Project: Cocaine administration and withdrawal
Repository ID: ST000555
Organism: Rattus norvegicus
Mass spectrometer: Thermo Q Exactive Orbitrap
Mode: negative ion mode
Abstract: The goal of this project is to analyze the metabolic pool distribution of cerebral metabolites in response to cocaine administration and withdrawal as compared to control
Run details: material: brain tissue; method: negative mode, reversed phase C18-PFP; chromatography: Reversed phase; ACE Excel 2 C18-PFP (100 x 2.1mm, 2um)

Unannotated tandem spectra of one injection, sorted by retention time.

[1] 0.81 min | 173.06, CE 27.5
(131.04 100)
(154.99 4)
(173.03 20)

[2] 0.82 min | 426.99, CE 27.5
(131.08 5)
(173.09 100)

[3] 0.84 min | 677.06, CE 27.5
(221.18 3)
(280.89 4)
(323.05 3)
(340.90 35)
(383.19 3)
(424.98 14)
(484.88 4)
(502.55 8)
(503.18 100)

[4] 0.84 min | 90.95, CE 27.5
(58.96 5)
(71.00 9)
(88.98 4)
(91.04 100)

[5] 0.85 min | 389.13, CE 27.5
(122.06 2)
(164.96 54)
(285.05 32)
(328.00 17)
(329.03 2)
(372.01 100)

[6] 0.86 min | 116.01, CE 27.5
(116.13 100)

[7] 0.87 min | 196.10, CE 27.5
(58.95 3)
(109.98 5)
(129.03 4)
(133.96 27)
(152.07 4)
(153.98 100)
(155.04 3)
(164.98 13)
(177.16 2)
(178.00 13)

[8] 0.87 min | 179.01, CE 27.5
(76.93 3)
(115.98 1)
(134.08 4)
(135.14 6)
(135.98 38)
(136.99 3)
(142.91 7)
(150.03 4)
(150.95 10)
(160.99 17)
(178.93 100)

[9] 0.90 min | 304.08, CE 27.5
(96.89 3)
(110.00 100)
(148.01 3)
(148.93 3)
(176.03 6)
(192.95 5)
(206.06 15)
(210.07 3)
(222.01 5)
(224.03 75)
(225.03 10)
(260.00 2)

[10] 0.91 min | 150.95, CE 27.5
(108.05 4)
(150.94 100)

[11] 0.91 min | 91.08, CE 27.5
(58.97 5)
(71.00 9)
(88.88 4)
(90.94 100)

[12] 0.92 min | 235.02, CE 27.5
(78.94 10)
(80.95 8)
(106.89 89)
(107.91 3)
(123.85 100)
(124.84 3)
(127.02 14)
(152.96 11)
(170.96 28)
(172.16 4)
(189.97 18)
(190.96 9)
(207.14 4)
(220.01 10)
(235.01 22)

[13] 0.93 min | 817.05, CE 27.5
(323.06 4)
(340.96 15)
(424.74 5)
(502.95 41)
(545.29 11)
(587.06 12)
(604.87 28)
(664.53 17)
(665.14 100)

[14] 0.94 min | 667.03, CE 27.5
(221.12 5)
(323.09 10)
(324.21 4)
(340.94 86)
(342.06 40)
(383.05 3)
(384.21 2)
(424.86 20)
(425.81 14)
(442.78 3)
(443.97 2)
(503.02 100)
(503.99 90)
(505.00 2)
(545.20 8)
(546.28 11)
(586.98 7)
(588.07 13)
(604.93 18)
(606.05 27)

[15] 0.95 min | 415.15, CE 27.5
(124.97 2)
(130.96 4)
(143.02 23)
(148.94 5)
(160.99 17)
(178.98 100)
(221.09 15)
(235.11 15)
(245.00 2)
(253.05 42)
(262.91 5)
(280.31 3)
(281.04 3)
(323.13 3)
(341.00 4)
(354.78 3)

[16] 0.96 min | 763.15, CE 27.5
(221.04 12)
(280.60 2)
(322.15 3)
(323.12 13)
(340.90 90)
(346.34 4)
(383.02 17)
(407.27 4)
(424.95 28)
(442.78 3)
(503.02 50)
(503.90 2)
(545.14 100)
(546.29 10)
(586.98 52)
(601.23 10)
(602.44 3)
(665.06 8)
(703.27 5)
(745.20 37)

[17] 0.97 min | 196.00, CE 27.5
(71.93 3)
(78.93 100)
(88.78 3)
(108.97 3)
(128.96 15)
(134.02 9)
(135.03 36)
(136.10 2)
(151.95 55)
(153.96 4)
(167.06 3)
(177.05 10)
(178.96 91)

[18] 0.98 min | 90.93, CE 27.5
(59.02 6)
(70.99 9)
(88.88 4)
(90.91 100)

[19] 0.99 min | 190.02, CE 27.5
(88.96 8)
(145.94 100)

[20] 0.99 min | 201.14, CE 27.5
(74.07 2)
(155.99 100)
(157.06 4)

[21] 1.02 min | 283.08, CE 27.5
(150.93 100)
(152.01 4)

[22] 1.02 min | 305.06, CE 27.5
(110.86 100)

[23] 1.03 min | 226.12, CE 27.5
(88.97 9)
(110.01 6)
(127.94 8)
(137.07 2)
(146.02 39)
(147.04 2)
(154.00 27)
(164.05 10)
(165.10 14)
(166.04 2)
(182.00 28)
(183.11 3)
(208.04 100)
(209.06 8)

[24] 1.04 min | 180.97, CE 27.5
(121.84 5)
(136.83 3)
(137.98 61)
(138.92 3)
(180.96 100)

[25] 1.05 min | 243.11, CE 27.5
(152.96 100)
(183.02 18)

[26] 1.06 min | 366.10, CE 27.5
(114.88 6)
(133.97 6)
(162.04 4)
(180.90 2)
(181.90 2)
(183.02 3)
(187.93 2)
(205.99 24)
(207.06 2)
(250.05 39)
(251.09 5)
(322.11 100)
(323.10 13)
(348.18 6)

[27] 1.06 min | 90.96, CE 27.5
(58.97 6)
(70.85 8)
(88.89 4)
(90.94 100)

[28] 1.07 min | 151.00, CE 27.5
(50.11 12)
(99.91 29)
(135.95 1)
(150.95 100)

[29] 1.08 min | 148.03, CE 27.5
(70.96 1)
(92.02 1)
(94.09 1)
(100.00 7)
(104.05 1)
(106.12 1)
(118.03 1)
(119.05 2)
(119.95 5)
(120.99 1)
(128.92 4)
(129.98 2)
(147.97 100)

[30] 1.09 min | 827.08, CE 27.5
(323.01 100)
(340.94 4)
(425.06 3)
(443.18 4)
(502.29 4)
(503.07 35)
(545.14 18)
(587.02 37)
(604.73 13)
(664.91 80)
(707.28 23)
(749.27 32)
(766.97 12)
(809.03 4)

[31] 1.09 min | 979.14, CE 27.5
(323.07 7)
(502.83 4)
(587.03 4)
(604.97 2)
(664.98 25)
(707.26 5)
(749.04 7)
(767.05 6)
(826.96 100)
(827.99 3)
(829.08 7)

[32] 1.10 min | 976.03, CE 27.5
(323.10 8)
(503.08 3)
(587.06 5)
(664.96 21)
(707.24 6)
(748.29 2)
(749.12 5)
(767.06 8)
(827.05 100)

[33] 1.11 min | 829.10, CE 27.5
(281.07 2)
(323.07 15)
(324.16 5)
(340.94 18)
(341.99 7)
(424.91 5)
(426.02 2)
(502.97 62)
(504.03 20)
(545.18 16)
(546.15 8)
(586.57 3)
(587.25 16)
(588.13 7)
(604.45 7)
(605.11 20)
(606.04 11)
(664.99 100)
(666.14 54)
(707.12 9)
(708.22 9)
(749.10 9)
(750.16 11)
(766.97 10)
(767.96 9)

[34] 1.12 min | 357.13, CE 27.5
(277.06 100)
(278.16 14)

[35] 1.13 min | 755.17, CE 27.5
(272.96 7)
(408.05 100)
(409.03 8)
(426.03 5)
(488.02 4)
(619.95 2)

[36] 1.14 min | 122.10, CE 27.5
(77.98 8)
(121.98 100)

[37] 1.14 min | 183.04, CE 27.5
(165.06 100)

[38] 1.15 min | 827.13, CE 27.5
(341.02 12)
(383.22 6)
(442.99 8)
(485.12 7)
(502.99 59)
(545.21 3)
(586.97 13)
(604.94 4)
(665.07 100)
(707.15 11)
(748.93 38)
(766.38 2)
(767.01 17)

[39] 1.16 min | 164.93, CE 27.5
(120.90 4)
(136.93 68)
(137.99 3)
(148.93 3)
(164.94 100)

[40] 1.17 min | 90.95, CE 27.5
(58.99 6)
(70.97 9)
(88.96 4)
(90.95 100)
